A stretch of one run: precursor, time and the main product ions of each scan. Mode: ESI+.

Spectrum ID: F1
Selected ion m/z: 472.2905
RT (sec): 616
|Peak|Product m/z|RA|
|:-:|:-:|:-:|
|1|95.031|29|
|2|103.042|47|
|3|120.081|52|
|4|133.085|55|
|5|293.097|29|
|6|299.128|33|
|7|307.100|33|
|8|359.108|29|
|9|457.187|44|
|10|470.245|100|

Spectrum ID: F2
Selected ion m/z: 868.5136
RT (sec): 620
|Peak|Product m/z|RA|
|:-:|:-:|:-:|
|1|97.025|100|
|2|386.163|82|
|3|390.174|93|
|4|391.165|95|
|5|417.052|100|
|6|515.154|100|
|7|625.180|89|
|8|727.426|91|
|9|852.457|95|
|10|854.322|98|

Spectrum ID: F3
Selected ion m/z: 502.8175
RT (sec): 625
|Peak|Product m/z|RA|
|:-:|:-:|:-:|
|1|133.083|100|
|2|266.103|47|
|3|267.110|49|
|4|313.120|27|
|5|372.168|30|
|6|421.225|27|
|7|451.176|27|
|8|486.164|42|
|9|500.264|25|
|10|501.238|36|

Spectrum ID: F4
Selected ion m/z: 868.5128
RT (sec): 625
|Peak|Product m/z|RA|
|:-:|:-:|:-:|
|1|290.095|22|
|2|399.097|34|
|3|432.365|34|
|4|434.157|21|
|5|495.225|29|
|6|498.176|22|
|7|519.056|20|
|8|789.259|21|
|9|821.556|26|
|10|868.516|100|

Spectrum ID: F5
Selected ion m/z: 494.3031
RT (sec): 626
|Peak|Product m/z|RA|
|:-:|:-:|:-:|
|1|133.085|97|
|2|267.137|70|
|3|275.123|52|
|4|281.094|59|
|5|350.098|55|
|6|367.136|67|
|7|475.199|61|
|8|476.196|86|
|9|477.193|61|
|10|492.281|100|

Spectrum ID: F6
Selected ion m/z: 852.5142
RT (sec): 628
|Peak|Product m/z|RA|
|:-:|:-:|:-:|
|1|145.093|4|
|2|352.198|4|
|3|454.170|4|
|4|498.205|4|
|5|510.263|6|
|6|539.011|5|
|7|680.186|4|
|8|726.896|4|
|9|848.851|4|
|10|852.502|100|

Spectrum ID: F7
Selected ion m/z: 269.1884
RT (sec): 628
|Peak|Product m/z|RA|
|:-:|:-:|:-:|
|1|103.056|37|
|2|108.068|31|
|3|115.056|50|
|4|133.083|36|
|5|136.093|25|
|6|140.044|32|
|7|145.043|24|
|8|147.093|25|
|9|196.089|26|
|10|253.097|100|

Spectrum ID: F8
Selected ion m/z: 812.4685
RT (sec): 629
|Peak|Product m/z|RA|
|:-:|:-:|:-:|
|1|324.080|5|
|2|341.136|6|
|3|394.147|6|
|4|395.043|10|
|5|404.111|5|
|6|410.187|6|
|7|422.185|6|
|8|432.351|6|
|9|484.158|6|
|10|812.457|100|

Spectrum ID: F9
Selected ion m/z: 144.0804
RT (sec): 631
|Peak|Product m/z|RA|
|:-:|:-:|:-:|
|1|89.038|45|
|2|93.067|59|
|3|112.048|43|
|4|112.950|30|
|5|113.020|100|
|6|113.142|6|
|7|115.031|13|

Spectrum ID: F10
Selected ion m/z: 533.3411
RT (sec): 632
|Peak|Product m/z|RA|
|:-:|:-:|:-:|
|1|131.066|23|
|2|133.086|100|
|3|273.105|28|
|4|309.185|35|
|5|316.170|48|
|6|327.198|41|
|7|353.209|30|
|8|397.231|37|
|9|415.252|29|
|10|441.267|28|

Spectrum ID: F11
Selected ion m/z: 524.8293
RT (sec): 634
|Peak|Product m/z|RA|
|:-:|:-:|:-:|
|1|133.095|71|
|2|273.101|84|
|3|274.092|59|
|4|282.115|70|
|5|298.147|60|
|6|314.098|57|
|7|316.166|100|
|8|507.168|69|
|9|522.257|80|
|10|523.191|84|

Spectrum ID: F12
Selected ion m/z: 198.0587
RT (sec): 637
|Peak|Product m/z|RA|
|:-:|:-:|:-:|
|1|91.046|100|
|2|98.058|40|
|3|102.043|51|
|4|107.041|36|
|5|115.058|85|
|6|116.042|27|
|7|121.093|53|
|8|125.106|43|
|9|153.065|34|
|10|169.131|27|

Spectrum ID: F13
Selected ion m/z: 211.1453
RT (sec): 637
|Peak|Product m/z|RA|
|:-:|:-:|:-:|
|1|91.048|14|
|2|92.041|15|
|3|95.058|14|
|4|98.055|79|
|5|107.082|24|
|6|115.053|100|
|7|116.055|28|
|8|136.071|17|
|9|140.044|15|
|10|169.111|23|

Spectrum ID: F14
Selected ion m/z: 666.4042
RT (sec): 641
|Peak|Product m/z|RA|
|:-:|:-:|:-:|
|1|300.158|2|
|2|338.154|4|
|3|339.153|1|
|4|348.137|2|
|5|349.134|1|
|6|366.143|5|
|7|367.151|3|
|8|370.121|1|
|9|486.332|3|
|10|666.396|100|

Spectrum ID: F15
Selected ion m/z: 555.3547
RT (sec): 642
|Peak|Product m/z|RA|
|:-:|:-:|:-:|
|1|130.064|54|
|2|133.084|39|
|3|257.117|21|
|4|265.161|16|
|5|298.143|23|
|6|300.168|100|
|7|301.176|43|
|8|316.164|38|
|9|353.212|24|
|10|529.318|22|

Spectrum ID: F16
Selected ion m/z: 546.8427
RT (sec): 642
|Peak|Product m/z|RA|
|:-:|:-:|:-:|
|1|130.058|100|
|2|133.084|71|
|3|268.093|45|
|4|300.171|56|
|5|339.115|38|
|6|353.214|53|
|7|360.180|36|
|8|503.312|36|
|9|544.189|73|
|10|545.247|60|

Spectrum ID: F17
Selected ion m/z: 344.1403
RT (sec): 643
|Peak|Product m/z|RA|
|:-:|:-:|:-:|
|1|103.042|5|
|2|117.051|5|
|3|128.048|8|
|4|129.056|10|
|5|130.064|25|
|6|298.135|7|
|7|312.115|59|
|8|313.115|17|
|9|342.127|6|
|10|344.140|100|

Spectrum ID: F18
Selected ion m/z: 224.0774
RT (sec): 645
|Peak|Product m/z|RA|
|:-:|:-:|:-:|
|1|89.031|9|
|2|96.052|15|
|3|103.052|11|
|4|104.042|8|
|5|115.052|35|
|6|116.051|100|
|7|128.048|9|
|8|133.082|20|
|9|141.066|10|
|10|153.073|8|

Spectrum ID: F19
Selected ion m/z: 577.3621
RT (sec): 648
|Peak|Product m/z|RA|
|:-:|:-:|:-:|
|1|133.089|68|
|2|283.174|55|
|3|296.111|38|
|4|309.188|82|
|5|327.196|45|
|6|353.214|100|
|7|380.351|62|
|8|397.235|58|
|9|415.242|46|
|10|575.316|48|

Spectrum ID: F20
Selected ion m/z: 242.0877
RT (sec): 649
|Peak|Product m/z|RA|
|:-:|:-:|:-:|
|1|91.057|11|
|2|115.053|78|
|3|116.050|100|
|4|117.057|12|
|5|128.043|20|
|6|150.058|12|
|7|151.049|14|
|8|155.074|10|
|9|167.071|17|
|10|224.073|27|

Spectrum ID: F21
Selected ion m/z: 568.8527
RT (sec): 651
|Peak|Product m/z|RA|
|:-:|:-:|:-:|
|1|130.061|69|
|2|267.115|38|
|3|268.104|45|
|4|299.152|34|
|5|300.170|100|
|6|309.206|39|
|7|331.107|41|
|8|352.098|36|
|9|553.204|42|
|10|567.251|69|

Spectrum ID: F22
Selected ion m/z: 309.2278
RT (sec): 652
|Peak|Product m/z|RA|
|:-:|:-:|:-:|
|1|103.051|46|
|2|106.057|48|
|3|107.058|49|
|4|121.066|62|
|5|136.067|66|
|6|206.098|47|
|7|266.135|100|
|8|290.213|100|
|9|291.219|45|
|10|307.103|56|

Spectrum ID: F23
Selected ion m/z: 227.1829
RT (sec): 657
|Peak|Product m/z|RA|
|:-:|:-:|:-:|
|1|86.094|11|
|2|96.077|12|
|3|98.093|19|
|4|112.109|5|
|5|113.032|19|
|6|114.089|100|
|7|115.093|11|
|8|117.073|5|
|9|154.161|24|
|10|155.156|6|

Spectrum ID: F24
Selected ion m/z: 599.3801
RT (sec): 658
|Peak|Product m/z|RA|
|:-:|:-:|:-:|
|1|130.065|38|
|2|131.066|7|
|3|133.083|5|
|4|300.169|100|
|5|301.176|21|
|6|322.152|3|
|7|327.212|3|
|8|353.227|2|
|9|354.211|2|
|10|397.241|3|

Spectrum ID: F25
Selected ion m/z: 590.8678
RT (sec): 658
|Peak|Product m/z|RA|
|:-:|:-:|:-:|
|1|91.053|38|
|2|133.089|49|
|3|309.202|36|
|4|365.207|100|
|5|366.159|74|
|6|414.329|43|
|7|415.323|41|
|8|460.256|36|
|9|574.208|40|
|10|589.262|59|

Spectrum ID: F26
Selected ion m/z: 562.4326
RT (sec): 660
|Peak|Product m/z|RA|
|:-:|:-:|:-:|
|1|98.093|13|
|2|99.097|1|
|3|380.328|1|
|4|398.341|9|
|5|399.343|4|
|6|400.354|2|
|7|559.384|2|
|8|560.393|100|

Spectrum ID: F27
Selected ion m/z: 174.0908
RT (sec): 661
|Peak|Product m/z|RA|
|:-:|:-:|:-:|
|1|89.957|45|
|2|96.040|100|
|3|102.040|38|
|4|102.115|6|
|5|105.068|25|
|6|115.052|8|
|7|128.069|67|
|8|129.057|30|
|9|131.059|53|
|10|131.125|23|

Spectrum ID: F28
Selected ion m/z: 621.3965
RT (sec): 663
|Peak|Product m/z|RA|
|:-:|:-:|:-:|
|1|133.083|100|
|2|309.179|84|
|3|347.171|42|
|4|353.227|100|
|5|368.129|51|
|6|371.237|41|
|7|414.338|53|
|8|415.247|49|
|9|618.386|92|
|10|619.362|52|

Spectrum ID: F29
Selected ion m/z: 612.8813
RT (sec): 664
|Peak|Product m/z|RA|
|:-:|:-:|:-:|
|1|263.127|45|
|2|313.155|56|
|3|314.105|86|
|4|346.146|100|
|5|379.178|52|
|6|414.331|75|
|7|415.340|46|
|8|443.182|45|
|9|610.292|70|
|10|611.226|53|

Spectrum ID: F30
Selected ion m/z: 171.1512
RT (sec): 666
|Peak|Product m/z|RA|
|:-:|:-:|:-:|
|1|88.990|7|
|2|89.062|100|
|3|103.062|22|
|4|107.997|30|
|5|126.034|28|
|6|146.060|18|

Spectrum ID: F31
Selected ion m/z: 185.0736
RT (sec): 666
|Peak|Product m/z|RA|
|:-:|:-:|:-:|
|1|102.040|11|
|2|103.056|29|
|3|113.039|100|
|4|114.033|36|
|5|115.047|44|
|6|116.074|22|
|7|123.107|11|
|8|130.063|13|
|9|140.053|26|
|10|141.059|20|

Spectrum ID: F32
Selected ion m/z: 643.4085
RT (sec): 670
|Peak|Product m/z|RA|
|:-:|:-:|:-:|
|1|133.082|100|
|2|273.102|86|
|3|274.104|34|
|4|280.089|32|
|5|309.188|41|
|6|397.261|41|
|7|398.249|38|
|8|412.312|38|
|9|474.311|32|
|10|641.367|33|

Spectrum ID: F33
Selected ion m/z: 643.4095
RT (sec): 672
|Peak|Product m/z|RA|
|:-:|:-:|:-:|
|1|133.082|83|
|2|273.102|100|
|3|274.108|77|
|4|295.178|42|
|5|353.214|58|
|6|412.323|89|
|7|413.320|56|
|8|414.339|46|
|9|417.176|42|
|10|641.392|42|

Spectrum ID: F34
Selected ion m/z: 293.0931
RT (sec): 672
|Peak|Product m/z|RA|
|:-:|:-:|:-:|
|1|105.066|4|
|2|108.010|2|
|3|260.059|10|
|4|261.066|2|
|5|275.079|23|
|6|276.084|2|
|7|277.103|4|
|8|278.064|6|
|9|291.134|15|
|10|293.094|100|

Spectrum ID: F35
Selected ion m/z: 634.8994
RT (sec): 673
|Peak|Product m/z|RA|
|:-:|:-:|:-:|
|1|273.099|100|
|2|274.109|43|
|3|288.088|21|
|4|303.103|23|
|5|318.135|20|
|6|376.142|20|
|7|377.160|29|
|8|405.134|20|
|9|412.330|59|
|10|632.324|32|

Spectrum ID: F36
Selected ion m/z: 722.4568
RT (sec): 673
|Peak|Product m/z|RA|
|:-:|:-:|:-:|
|1|339.127|3|
|2|346.131|3|
|3|361.190|3|
|4|391.153|3|
|5|412.320|13|
|6|413.327|6|
|7|414.329|9|
|8|704.428|14|
|9|705.404|4|
|10|722.448|100|

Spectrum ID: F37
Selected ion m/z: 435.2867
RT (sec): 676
|Peak|Product m/z|RA|
|:-:|:-:|:-:|
|1|106.025|6|
|2|109.098|1|
|3|114.088|1|
|4|123.058|15|
|5|124.058|2|
|6|130.067|1|
|7|277.219|1|
|8|401.218|1|
|9|433.253|2|
|10|435.284|100|

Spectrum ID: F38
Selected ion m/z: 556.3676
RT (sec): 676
|Peak|Product m/z|RA|
|:-:|:-:|:-:|
|1|98.097|4|
|2|273.092|4|
|3|288.102|3|
|4|289.104|6|
|5|299.127|4|
|6|312.124|3|
|7|394.312|3|
|8|398.345|4|
|9|554.276|5|
|10|556.360|100|

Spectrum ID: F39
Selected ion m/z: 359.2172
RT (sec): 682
|Peak|Product m/z|RA|
|:-:|:-:|:-:|
|1|289.186|28|
|2|303.148|27|
|3|313.125|27|
|4|314.138|18|
|5|328.166|28|
|6|329.164|100|
|7|330.175|47|
|8|342.125|21|
|9|343.191|23|
|10|344.177|18|

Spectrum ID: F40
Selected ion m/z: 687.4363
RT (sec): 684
|Peak|Product m/z|RA|
|:-:|:-:|:-:|
|1|304.173|79|
|2|312.102|86|
|3|343.129|83|
|4|366.189|66|
|5|369.130|78|
|6|372.125|78|
|7|373.166|91|
|8|401.126|77|
|9|412.326|79|
|10|685.362|100|

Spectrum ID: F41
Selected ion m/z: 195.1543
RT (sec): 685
|Peak|Product m/z|RA|
|:-:|:-:|:-:|
|1|94.063|50|
|2|98.060|22|
|3|104.046|38|
|4|107.059|100|
|5|109.078|37|
|6|117.049|23|
|7|121.074|44|
|8|122.081|66|
|9|133.075|50|
|10|165.140|41|

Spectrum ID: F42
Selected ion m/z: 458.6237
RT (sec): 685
|Peak|Product m/z|RA|
|:-:|:-:|:-:|
|1|130.059|61|
|2|136.060|78|
|3|137.061|46|
|4|316.144|54|
|5|384.321|58|
|6|442.166|57|
|7|442.311|45|
|8|443.180|91|
|9|456.159|54|
|10|456.289|100|

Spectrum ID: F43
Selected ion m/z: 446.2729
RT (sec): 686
|Peak|Product m/z|RA|
|:-:|:-:|:-:|
|1|130.067|2|
|2|136.057|4|
|3|316.148|3|
|4|319.173|2|
|5|370.132|3|
|6|410.301|4|
|7|426.250|4|
|8|427.268|4|
|9|444.253|11|
|10|446.274|100|

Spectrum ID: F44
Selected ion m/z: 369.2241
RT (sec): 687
|Peak|Product m/z|RA|
|:-:|:-:|:-:|
|1|91.047|31|
|2|98.057|44|
|3|282.090|34|
|4|293.083|31|
|5|349.197|55|
|6|350.121|32|
|7|351.219|40|
|8|352.164|39|
|9|353.125|32|
|10|367.188|100|

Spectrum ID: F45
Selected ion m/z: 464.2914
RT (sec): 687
|Peak|Product m/z|RA|
|:-:|:-:|:-:|
|1|120.076|19|
|2|136.068|18|
|3|293.203|24|
|4|323.133|15|
|5|342.170|15|
|6|375.176|16|
|7|413.132|18|
|8|446.167|22|
|9|448.194|17|
|10|462.265|100|

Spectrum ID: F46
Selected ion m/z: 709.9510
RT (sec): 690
|Peak|Product m/z|RA|
|:-:|:-:|:-:|
|1|133.081|19|
|2|265.099|13|
|3|350.135|13|
|4|358.179|15|
|5|367.204|14|
|6|369.215|16|
|7|414.349|16|
|8|706.449|27|
|9|707.455|100|
|10|708.428|36|

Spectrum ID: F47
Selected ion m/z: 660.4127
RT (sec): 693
|Peak|Product m/z|RA|
|:-:|:-:|:-:|
|1|326.121|7|
|2|350.145|10|
|3|359.183|8|
|4|395.107|7|
|5|412.323|7|
|6|414.334|23|
|7|415.344|14|
|8|658.211|10|
|9|658.386|16|
|10|660.410|100|

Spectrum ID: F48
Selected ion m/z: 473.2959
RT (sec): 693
|Peak|Product m/z|RA|
|:-:|:-:|:-:|
|1|114.087|71|
|2|120.082|93|
|3|261.160|100|
|4|289.178|71|
|5|312.130|42|
|6|314.092|32|
|7|441.166|51|
|8|455.142|39|
|9|457.176|37|
|10|471.218|90|

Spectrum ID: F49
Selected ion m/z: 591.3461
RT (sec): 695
|Peak|Product m/z|RA|
|:-:|:-:|:-:|
|1|122.068|8|
|2|350.155|6|
|3|410.292|4|
|4|412.298|4|
|5|573.315|17|
|6|574.337|13|
|7|575.202|5|
|8|575.312|4|
|9|589.282|5|
|10|591.344|100|

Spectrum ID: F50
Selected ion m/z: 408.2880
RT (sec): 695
|Peak|Product m/z|RA|
|:-:|:-:|:-:|
|1|98.095|7|
|2|105.066|2|
|3|120.040|3|
|4|121.061|2|
|5|314.093|2|
|6|331.190|2|
|7|389.151|2|
|8|392.303|2|
|9|406.172|3|
|10|408.288|100|

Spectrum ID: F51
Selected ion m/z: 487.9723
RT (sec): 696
|Peak|Product m/z|RA|
|:-:|:-:|:-:|
|1|257.065|45|
|2|261.148|88|
|3|323.108|45|
|4|344.125|50|
|5|355.121|43|
|6|468.246|45|
|7|470.194|46|
|8|471.216|47|
|9|472.198|50|
|10|486.205|100|

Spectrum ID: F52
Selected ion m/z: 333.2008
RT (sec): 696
|Peak|Product m/z|RA|
|:-:|:-:|:-:|
|1|102.092|5|
|2|104.056|6|
|3|130.062|33|
|4|131.067|12|
|5|271.116|5|
|6|285.113|13|
|7|289.167|6|
|8|290.102|6|
|9|317.165|100|
|10|318.171|16|

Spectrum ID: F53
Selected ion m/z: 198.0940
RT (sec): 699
|Peak|Product m/z|RA|
|:-:|:-:|:-:|
|1|91.052|76|
|2|97.067|46|
|3|98.055|47|
|4|117.065|47|
|5|118.064|46|
|6|128.062|100|
|7|130.060|44|
|8|154.070|49|
|9|155.070|77|
|10|167.077|46|

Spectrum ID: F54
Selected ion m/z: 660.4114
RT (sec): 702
|Peak|Product m/z|RA|
|:-:|:-:|:-:|
|1|98.092|2|
|2|292.108|3|
|3|334.157|2|
|4|380.330|2|
|5|398.334|2|
|6|414.331|2|
|7|542.381|1|
|8|543.408|1|
|9|658.320|2|
|10|660.406|100|

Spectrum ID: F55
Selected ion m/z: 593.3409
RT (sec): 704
|Peak|Product m/z|RA|
|:-:|:-:|:-:|
|1|110.067|14|
|2|123.082|6|
|3|292.104|12|
|4|356.133|18|
|5|357.137|5|
|6|573.312|7|
|7|574.292|4|
|8|575.326|9|
|9|591.301|11|
|10|593.333|100|

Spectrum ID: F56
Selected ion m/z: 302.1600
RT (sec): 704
|Peak|Product m/z|RA|
|:-:|:-:|:-:|
|1|91.050|3|
|2|116.051|6|
|3|131.058|4|
|4|257.105|10|
|5|261.133|4|
|6|275.124|9|
|7|283.142|4|
|8|288.126|7|
|9|300.121|4|
|10|302.158|100|

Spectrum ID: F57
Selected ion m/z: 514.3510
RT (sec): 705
|Peak|Product m/z|RA|
|:-:|:-:|:-:|
|1|98.092|4|
|2|103.033|2|
|3|290.100|2|
|4|315.116|3|
|5|357.203|2|
|6|396.323|69|
|7|397.326|16|
|8|398.337|4|
|9|512.276|4|
|10|514.349|100|

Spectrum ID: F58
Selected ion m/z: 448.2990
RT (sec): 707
|Peak|Product m/z|RA|
|:-:|:-:|:-:|
|1|98.089|3|
|2|136.057|3|
|3|380.295|4|
|4|381.298|2|
|5|384.323|11|
|6|385.330|3|
|7|412.323|17|
|8|413.325|2|
|9|446.277|13|
|10|448.294|100|

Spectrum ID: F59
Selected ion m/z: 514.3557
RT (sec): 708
|Peak|Product m/z|RA|
|:-:|:-:|:-:|
|1|98.092|13|
|2|105.066|5|
|3|123.058|5|
|4|136.057|6|
|5|330.157|8|
|6|395.144|6|
|7|396.324|100|
|8|397.329|24|
|9|498.181|7|
|10|512.235|14|

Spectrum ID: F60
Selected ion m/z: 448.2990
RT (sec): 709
|Peak|Product m/z|RA|
|:-:|:-:|:-:|
|1|98.092|6|
|2|136.061|3|
|3|380.292|3|
|4|384.324|11|
|5|385.331|3|
|6|412.322|11|
|7|413.317|4|
|8|414.329|2|
|9|446.274|11|
|10|448.295|100|

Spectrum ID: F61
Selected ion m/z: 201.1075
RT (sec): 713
|Peak|Product m/z|RA|
|:-:|:-:|:-:|
|1|91.047|59|
|2|104.036|100|
|3|107.057|44|
|4|114.972|33|
|5|115.049|47|
|6|116.054|26|
|7|119.050|47|
|8|120.038|82|
|9|128.065|28|
|10|201.108|73|

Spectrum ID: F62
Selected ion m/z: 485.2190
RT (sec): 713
|Peak|Product m/z|RA|
|:-:|:-:|:-:|
|1|91.048|11|
|2|311.136|13|
|3|319.148|18|
|4|323.113|14|
|5|392.158|55|
|6|424.114|12|
|7|457.206|13|
|8|469.201|13|
|9|483.194|20|
|10|485.221|100|

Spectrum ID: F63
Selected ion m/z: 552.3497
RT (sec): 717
|Peak|Product m/z|RA|
|:-:|:-:|:-:|
|1|105.075|44|
|2|283.078|44|
|3|295.145|67|
|4|307.176|47|
|5|347.167|46|
|6|504.137|45|
|7|519.335|44|
|8|549.349|46|
|9|550.202|78|
|10|550.344|100|

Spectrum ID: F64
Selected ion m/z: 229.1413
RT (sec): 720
|Peak|Product m/z|RA|
|:-:|:-:|:-:|
|1|94.060|8|
|2|103.051|11|
|3|104.057|4|
|4|107.050|100|
|5|108.053|10|
|6|115.047|4|
|7|117.058|6|
|8|121.073|39|
|9|122.087|18|
|10|123.087|13|

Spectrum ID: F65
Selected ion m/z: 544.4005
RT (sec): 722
|Peak|Product m/z|RA|
|:-:|:-:|:-:|
|1|98.092|4|
|2|130.044|1|
|3|307.204|1|
|4|380.318|1|
|5|396.311|1|
|6|398.341|36|
|7|399.342|10|
|8|400.363|1|
|9|542.308|2|
|10|544.396|100|

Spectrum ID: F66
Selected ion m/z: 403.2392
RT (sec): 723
|Peak|Product m/z|RA|
|:-:|:-:|:-:|
|1|290.171|2|
|2|329.170|3|
|3|345.193|7|
|4|357.170|4|
|5|358.165|8|
|6|373.192|18|
|7|374.191|3|
|8|387.209|3|
|9|388.216|3|
|10|403.236|100|

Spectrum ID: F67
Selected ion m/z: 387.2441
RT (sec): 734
|Peak|Product m/z|RA|
|:-:|:-:|:-:|
|1|329.204|3|
|2|339.185|3|
|3|340.187|3|
|4|353.202|5|
|5|354.209|3|
|6|369.222|3|
|7|371.213|39|
|8|372.213|15|
|9|373.219|3|
|10|387.241|100|

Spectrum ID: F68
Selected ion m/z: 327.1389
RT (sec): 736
|Peak|Product m/z|RA|
|:-:|:-:|:-:|
|1|145.070|3|
|2|271.066|13|
|3|272.084|3|
|4|274.158|3|
|5|286.155|4|
|6|300.153|5|
|7|301.168|15|
|8|315.188|9|
|9|325.182|4|
|10|327.136|100|

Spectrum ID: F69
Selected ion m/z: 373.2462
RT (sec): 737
|Peak|Product m/z|RA|
|:-:|:-:|:-:|
|1|273.140|9|
|2|315.179|14|
|3|331.216|22|
|4|339.179|27|
|5|343.171|8|
|6|355.237|14|
|7|357.195|100|
|8|358.199|32|
|9|359.207|14|
|10|371.194|8|

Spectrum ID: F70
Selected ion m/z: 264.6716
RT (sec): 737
|Peak|Product m/z|RA|
|:-:|:-:|:-:|
|1|105.085|51|
|2|107.085|52|
|3|108.101|45|
|4|116.055|87|
|5|117.045|77|
|6|120.072|63|
|7|171.112|47|
|8|249.172|65|
|9|257.154|100|
|10|263.138|56|

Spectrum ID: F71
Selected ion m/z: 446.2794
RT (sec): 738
|Peak|Product m/z|RA|
|:-:|:-:|:-:|
|1|98.092|8|
|2|136.062|10|
|3|294.216|8|
|4|296.115|7|
|5|322.142|8|
|6|358.107|7|
|7|428.194|7|
|8|430.276|7|
|9|444.260|10|
|10|446.278|100|

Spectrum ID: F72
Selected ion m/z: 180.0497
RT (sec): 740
|Peak|Product m/z|RA|
|:-:|:-:|:-:|
|1|91.047|57|
|2|93.053|46|
|3|104.046|36|
|4|105.067|50|
|5|109.010|96|
|6|111.103|55|
|7|120.042|79|
|8|121.061|100|
|9|136.025|49|
|10|142.063|49|

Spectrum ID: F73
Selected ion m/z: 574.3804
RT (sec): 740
|Peak|Product m/z|RA|
|:-:|:-:|:-:|
|1|109.033|60|
|2|123.076|59|
|3|283.122|59|
|4|311.106|55|
|5|331.213|91|
|6|401.230|53|
|7|444.251|51|
|8|539.329|62|
|9|557.317|100|
|10|572.231|84|

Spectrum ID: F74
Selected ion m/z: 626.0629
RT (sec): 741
|Peak|Product m/z|RA|
|:-:|:-:|:-:|
|1|300.103|55|
|2|331.208|76|
|3|340.101|51|
|4|373.144|55|
|5|398.313|57|
|6|429.301|97|
|7|591.369|54|
|8|609.262|51|
|9|623.339|97|
|10|624.297|100|

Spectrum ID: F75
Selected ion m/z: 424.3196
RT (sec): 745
|Peak|Product m/z|RA|
|:-:|:-:|:-:|
|1|103.047|5|
|2|134.100|6|
|3|136.114|4|
|4|292.177|12|
|5|351.229|10|
|6|405.269|9|
|7|406.306|17|
|8|407.309|7|
|9|422.283|11|
|10|424.319|100|

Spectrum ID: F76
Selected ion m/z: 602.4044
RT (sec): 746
|Peak|Product m/z|RA|
|:-:|:-:|:-:|
|1|95.080|1|
|2|98.090|6|
|3|282.108|1|
|4|303.124|2|
|5|323.094|1|
|6|350.135|2|
|7|380.328|2|
|8|439.229|2|
|9|586.225|3|
|10|602.401|100|

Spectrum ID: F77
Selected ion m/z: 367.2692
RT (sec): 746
|Peak|Product m/z|RA|
|:-:|:-:|:-:|
|1|131.082|32|
|2|290.166|45|
|3|321.096|37|
|4|331.221|100|
|5|339.166|40|
|6|341.143|34|
|7|349.090|41|
|8|350.174|32|
|9|351.217|43|
|10|365.211|98|

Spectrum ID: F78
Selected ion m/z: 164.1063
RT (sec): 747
|Peak|Product m/z|RA|
|:-:|:-:|:-:|
|1|93.051|24|
|2|94.059|30|
|3|105.068|28|
|4|106.076|44|
|5|107.047|30|
|6|110.021|38|
|7|113.039|22|
|8|115.056|100|
|9|121.048|25|
|10|140.041|26|

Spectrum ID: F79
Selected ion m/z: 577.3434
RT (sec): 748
|Peak|Product m/z|RA|
|:-:|:-:|:-:|
|1|110.070|20|
|2|123.076|20|
|3|124.085|12|
|4|277.216|12|
|5|281.105|16|
|6|283.122|13|
|7|559.328|100|
|8|560.330|35|
|9|561.331|10|
|10|577.338|67|

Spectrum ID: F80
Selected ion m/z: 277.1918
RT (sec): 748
|Peak|Product m/z|RA|
|:-:|:-:|:-:|
|1|104.047|50|
|2|120.039|6|
|3|129.039|7|
|4|130.033|19|
|5|132.043|3|
|6|147.054|22|
|7|203.116|5|
|8|259.181|12|
|9|275.122|6|
|10|277.191|100|

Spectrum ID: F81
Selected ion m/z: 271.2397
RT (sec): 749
|Peak|Product m/z|RA|
|:-:|:-:|:-:|
|1|103.054|4|
|2|108.062|3|
|3|113.092|6|
|4|127.125|4|
|5|130.068|8|
|6|135.061|4|
|7|244.085|4|
|8|264.159|4|
|9|265.147|6|
|10|271.238|100|

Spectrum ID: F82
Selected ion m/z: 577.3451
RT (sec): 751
|Peak|Product m/z|RA|
|:-:|:-:|:-:|
|1|110.073|22|
|2|122.070|15|
|3|123.078|26|
|4|124.085|20|
|5|281.104|15|
|6|283.121|11|
|7|559.330|100|
|8|560.332|37|
|9|561.326|9|
|10|577.339|62|

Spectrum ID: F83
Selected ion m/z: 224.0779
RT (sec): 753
|Peak|Product m/z|RA|
|:-:|:-:|:-:|
|1|89.029|41|
|2|96.076|23|
|3|102.047|22|
|4|113.095|23|
|5|115.054|76|
|6|116.052|100|
|7|134.100|23|
|8|155.066|22|
|9|166.075|28|
|10|167.085|25|

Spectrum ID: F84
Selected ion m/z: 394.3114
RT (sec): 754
|Peak|Product m/z|RA|
|:-:|:-:|:-:|
|1|98.093|11|
|2|99.096|1|
|3|378.282|1|
|4|379.287|1|
|5|392.286|1|
|6|394.310|100|

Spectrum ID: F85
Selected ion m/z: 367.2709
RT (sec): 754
|Peak|Product m/z|RA|
|:-:|:-:|:-:|
|1|105.068|22|
|2|115.051|15|
|3|321.122|20|
|4|331.184|22|
|5|332.200|16|
|6|333.224|100|
|7|344.427|15|
|8|348.111|18|
|9|349.171|24|
|10|365.209|34|

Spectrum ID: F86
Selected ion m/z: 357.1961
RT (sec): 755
|Peak|Product m/z|RA|
|:-:|:-:|:-:|
|1|310.132|2|
|2|311.131|2|
|3|312.127|10|
|4|326.139|4|
|5|327.149|100|
|6|328.151|26|
|7|329.146|3|
|8|342.174|21|
|9|343.174|7|
|10|357.196|87|

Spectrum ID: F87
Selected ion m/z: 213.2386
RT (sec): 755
|Peak|Product m/z|RA|
|:-:|:-:|:-:|
|1|91.064|57|
|2|96.076|53|
|3|98.057|72|
|4|101.098|34|
|5|112.035|37|
|6|113.057|42|
|7|115.052|88|
|8|118.078|51|
|9|138.121|69|
|10|141.053|100|

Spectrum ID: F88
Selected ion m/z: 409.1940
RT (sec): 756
|Peak|Product m/z|RA|
|:-:|:-:|:-:|
|1|285.135|5|
|2|299.154|16|
|3|315.185|96|
|4|316.192|13|
|5|317.196|7|
|6|330.205|25|
|7|331.212|7|
|8|352.173|8|
|9|407.287|7|
|10|409.194|100|

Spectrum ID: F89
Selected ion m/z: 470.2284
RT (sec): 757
|Peak|Product m/z|RA|
|:-:|:-:|:-:|
|1|110.071|9|
|2|122.070|30|
|3|272.153|7|
|4|281.103|21|
|5|311.187|7|
|6|405.312|6|
|7|423.319|17|
|8|451.323|11|
|9|468.209|11|
|10|470.227|100|

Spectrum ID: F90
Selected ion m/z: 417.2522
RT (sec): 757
|Peak|Product m/z|RA|
|:-:|:-:|:-:|
|1|343.184|4|
|2|344.191|4|
|3|359.213|9|
|4|369.190|5|
|5|371.183|9|
|6|387.201|24|
|7|388.212|5|
|8|401.228|4|
|9|415.339|42|
|10|417.250|100|

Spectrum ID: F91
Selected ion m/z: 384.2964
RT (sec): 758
|Peak|Product m/z|RA|
|:-:|:-:|:-:|
|1|105.068|17|
|2|117.087|82|
|3|131.077|17|
|4|291.205|15|
|5|309.217|25|
|6|335.210|16|
|7|341.166|17|
|8|367.270|100|
|9|368.290|27|
|10|382.195|38|

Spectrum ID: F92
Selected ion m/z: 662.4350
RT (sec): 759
|Peak|Product m/z|RA|
|:-:|:-:|:-:|
|1|105.061|79|
|2|312.139|83|
|3|360.162|66|
|4|365.150|73|
|5|422.252|82|
|6|431.088|66|
|7|645.235|70|
|8|645.390|100|
|9|648.256|66|
|10|660.345|91|

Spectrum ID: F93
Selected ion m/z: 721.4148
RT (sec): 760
|Peak|Product m/z|RA|
|:-:|:-:|:-:|
|1|111.043|3|
|2|121.062|3|
|3|363.168|3|
|4|365.206|3|
|5|369.218|3|
|6|401.140|3|
|7|704.380|3|
|8|719.261|4|
|9|719.447|3|
|10|721.412|100|

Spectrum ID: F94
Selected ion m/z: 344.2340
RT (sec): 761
|Peak|Product m/z|RA|
|:-:|:-:|:-:|
|1|95.054|59|
|2|105.065|100|
|3|118.065|89|
|4|144.096|63|
|5|146.054|75|
|6|275.200|60|
|7|287.139|75|
|8|317.137|72|
|9|329.163|69|
|10|342.185|80|

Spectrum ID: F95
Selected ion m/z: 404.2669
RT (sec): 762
|Peak|Product m/z|RA|
|:-:|:-:|:-:|
|1|119.040|8|
|2|136.055|14|
|3|349.202|8|
|4|351.171|7|
|5|369.238|14|
|6|371.225|6|
|7|387.248|7|
|8|388.265|7|
|9|402.270|12|
|10|404.263|100|

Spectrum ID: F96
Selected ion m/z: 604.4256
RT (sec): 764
|Peak|Product m/z|RA|
|:-:|:-:|:-:|
|1|307.095|30|
|2|322.153|36|
|3|402.179|31|
|4|411.256|33|
|5|428.261|74|
|6|586.348|32|
|7|587.402|100|
|8|588.418|44|
|9|589.322|43|
|10|602.308|96|

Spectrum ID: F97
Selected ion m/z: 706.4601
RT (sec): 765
|Peak|Product m/z|RA|
|:-:|:-:|:-:|
|1|258.097|15|
|2|341.180|19|
|3|360.225|12|
|4|404.245|13|
|5|440.196|12|
|6|671.413|31|
|7|672.409|15|
|8|703.383|14|
|9|704.381|30|
|10|706.454|100|

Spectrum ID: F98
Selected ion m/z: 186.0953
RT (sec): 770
|Peak|Product m/z|RA|
|:-:|:-:|:-:|
|1|96.077|32|
|2|102.044|100|
|3|103.044|48|
|4|104.051|24|
|5|112.016|24|
|6|114.037|28|
|7|114.088|24|
|8|129.058|46|
|9|146.058|31|
|10|158.093|38|

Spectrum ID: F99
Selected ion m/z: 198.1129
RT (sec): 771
|Peak|Product m/z|RA|
|:-:|:-:|:-:|
|1|95.077|11|
|2|98.021|100|
|3|99.001|21|
|4|102.050|7|
|5|107.082|8|
|6|115.048|8|
|7|127.049|7|
|8|128.070|12|
|9|155.055|10|
|10|170.101|7|

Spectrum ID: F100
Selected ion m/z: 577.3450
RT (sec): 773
|Peak|Product m/z|RA|
|:-:|:-:|:-:|
|1|110.070|26|
|2|122.072|19|
|3|123.077|39|
|4|124.085|20|
|5|281.107|17|
|6|283.124|14|
|7|559.330|100|
|8|560.330|35|
|9|561.329|12|
|10|577.340|76|

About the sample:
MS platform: micrOTOF-Q II
Preparation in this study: Cultivation in A1 liquid medium, ethyl acetate extraction, LC-MS on micrOTOF-Q II.
Run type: medium control
Medium: A1 liquid medium
Method: micrOTOF-Q II
Material: bacterial culture extract
Extract: ethyl acetate
Data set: Marine Bacteria from Sao / Brazil
Tags: Marine, Bacteria
